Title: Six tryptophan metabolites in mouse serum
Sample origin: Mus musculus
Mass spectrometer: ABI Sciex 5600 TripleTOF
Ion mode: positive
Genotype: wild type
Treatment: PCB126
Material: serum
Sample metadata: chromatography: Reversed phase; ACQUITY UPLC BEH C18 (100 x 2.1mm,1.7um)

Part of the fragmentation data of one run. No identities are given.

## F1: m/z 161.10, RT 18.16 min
[77.036, 32]
[84.961, 38]
[91.055, 35]
[105.072, 38]
[114.955, 20]
[119.082, 100]
[133.065, 63]
[146.089, 33]

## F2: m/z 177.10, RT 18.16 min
[57.933, 8]
[59.928, 16]
[65.041, 7]
[72.935, 4]
[76.927, 8]
[77.034, 4]
[94.898, 79]
[100.953, 13]
[107.084, 4]
[121.026, 2]
[128.967, 5]
[135.926, 100]
[149.020, 19]

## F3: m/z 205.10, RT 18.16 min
[67.056, 21]
[119.084, 7]
[123.083, 58]
[128.059, 7]
[149.017, 100]

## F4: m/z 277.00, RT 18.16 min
[57.070, 18]
[81.068, 43]
[127.875, 36]
[135.922, 60]
[161.886, 20]
[217.863, 100]
[235.847, 12]

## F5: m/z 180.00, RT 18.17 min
[73.030, 100]
[120.080, 32]
[137.920, 34]

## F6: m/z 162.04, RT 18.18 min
[57.933, 8]
[70.064, 15]
[73.028, 100]
[116.072, 74]
[144.066, 17]

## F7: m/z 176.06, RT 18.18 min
[77.041, 40]
[92.903, 22]
[93.899, 22]
[117.072, 37]
[131.075, 39]
[134.930, 39]
[160.113, 28]
[161.116, 100]

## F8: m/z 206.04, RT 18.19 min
[73.029, 100]
[123.077, 13]
[160.099, 59]
[165.074, 15]

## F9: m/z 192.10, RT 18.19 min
[65.039, 100]

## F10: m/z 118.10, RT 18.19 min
[51.940, 4]
[56.050, 4]
[57.933, 3]
[58.065, 100]
[59.073, 32]
[59.929, 6]
[59.932, 3]
[61.926, 15]
[71.930, 7]
[72.937, 20]
[76.933, 15]
[89.937, 7]

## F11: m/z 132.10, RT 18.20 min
[55.934, 7]
[62.929, 100]
[90.903, 54]
[90.934, 6]
[103.955, 28]

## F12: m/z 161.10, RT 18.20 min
[77.041, 12]
[84.960, 43]
[91.050, 100]
[91.058, 58]
[103.051, 67]
[105.069, 53]
[105.082, 43]
[115.055, 45]
[117.074, 51]
[119.087, 77]
[130.955, 32]
[131.083, 97]
[133.063, 70]
[133.073, 33]
[133.098, 76]
[146.086, 57]

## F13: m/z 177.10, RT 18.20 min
[57.933, 23]
[59.929, 16]
[67.052, 5]
[79.054, 5]
[87.932, 4]
[91.057, 8]
[94.900, 60]
[101.061, 4]
[135.925, 100]
[149.020, 45]
[159.039, 10]

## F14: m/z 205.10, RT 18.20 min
[121.028, 44]
[123.079, 100]
[128.062, 23]
[149.022, 37]
[149.035, 12]
[203.079, 43]
[205.098, 14]

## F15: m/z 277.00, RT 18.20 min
[56.964, 34]
[95.086, 15]
[112.983, 48]
[119.087, 17]
[121.099, 17]
[135.112, 71]
[135.922, 35]
[173.049, 100]
[190.167, 84]
[217.852, 67]
[231.088, 69]
[236.142, 93]
[236.162, 47]
[259.120, 24]
[259.206, 98]

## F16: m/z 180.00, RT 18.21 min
[67.048, 56]
[73.031, 29]
[93.975, 100]
[120.089, 57]
[134.105, 40]
[138.094, 20]
[162.129, 22]

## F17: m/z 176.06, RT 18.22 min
[92.902, 38]
[93.898, 57]
[106.069, 41]
[130.061, 45]
[134.934, 69]
[160.102, 100]
[160.117, 25]

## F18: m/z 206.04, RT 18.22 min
[73.027, 100]
[98.974, 26]

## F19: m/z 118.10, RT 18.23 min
[55.935, 4]
[58.065, 100]
[59.073, 21]
[59.930, 20]
[61.926, 6]
[61.935, 5]
[72.941, 4]
[76.932, 21]
[89.936, 8]
[116.053, 8]

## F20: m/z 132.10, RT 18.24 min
[55.933, 9]
[61.927, 2]
[62.930, 100]
[90.903, 81]
[103.953, 43]

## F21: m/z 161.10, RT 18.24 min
[51.026, 8]
[57.939, 27]
[65.040, 16]
[67.050, 6]
[77.037, 47]
[79.054, 44]
[81.068, 18]
[91.053, 84]
[95.080, 8]
[103.053, 16]
[103.061, 12]
[105.070, 94]
[115.049, 17]
[119.084, 100]
[128.064, 13]
[131.087, 41]
[133.062, 5]
[133.104, 39]
[145.078, 10]
[146.086, 10]

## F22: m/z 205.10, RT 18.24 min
[79.055, 29]
[123.079, 100]
[149.027, 81]

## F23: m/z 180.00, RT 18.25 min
[55.054, 7]
[67.053, 16]
[79.052, 52]
[81.069, 44]
[95.083, 38]
[96.091, 100]
[97.901, 10]
[118.067, 53]
[136.093, 11]
[162.140, 68]

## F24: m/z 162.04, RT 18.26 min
[70.066, 19]
[72.043, 24]
[73.028, 100]
[116.071, 57]
[130.064, 9]
[134.101, 9]
[144.066, 9]
[146.094, 9]

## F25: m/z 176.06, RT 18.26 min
[79.058, 31]
[92.058, 11]
[93.902, 85]
[120.088, 39]
[130.075, 13]
[134.939, 14]
[146.093, 43]
[148.124, 100]

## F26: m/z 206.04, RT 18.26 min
[54.988, 9]
[56.968, 100]
[73.027, 43]
[118.952, 14]
[131.002, 79]
[132.049, 29]
[165.079, 49]

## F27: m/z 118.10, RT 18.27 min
[58.064, 100]
[59.073, 36]
[59.931, 8]
[61.929, 10]
[72.936, 8]
[76.934, 23]
[89.908, 2]

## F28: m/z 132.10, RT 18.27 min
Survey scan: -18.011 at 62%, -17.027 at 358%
[55.935, 10]
[62.929, 100]
[63.926, 5]
[90.902, 39]
[103.957, 32]

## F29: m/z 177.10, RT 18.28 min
[57.931, 2]
[57.938, 5]
[59.928, 13]
[65.041, 15]
[77.038, 9]
[79.053, 10]
[91.058, 19]
[94.901, 80]
[95.086, 12]
[100.957, 13]
[105.065, 3]
[115.055, 2]
[121.026, 26]
[121.097, 5]
[131.090, 5]
[135.114, 10]
[135.925, 100]
[149.018, 26]

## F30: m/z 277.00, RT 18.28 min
[51.020, 26]
[79.053, 95]
[81.068, 25]
[91.056, 61]
[93.070, 89]
[95.083, 67]
[105.072, 75]
[107.089, 48]
[117.069, 40]
[131.087, 79]
[133.102, 22]
[135.114, 43]
[143.088, 44]
[149.132, 51]
[151.109, 23]
[157.110, 23]
[159.118, 23]
[161.131, 47]
[201.168, 26]
[209.050, 27]
[217.855, 27]
[217.869, 54]
[231.212, 28]
[236.154, 42]
[241.204, 100]
[259.188, 44]
[259.203, 30]
[275.063, 46]
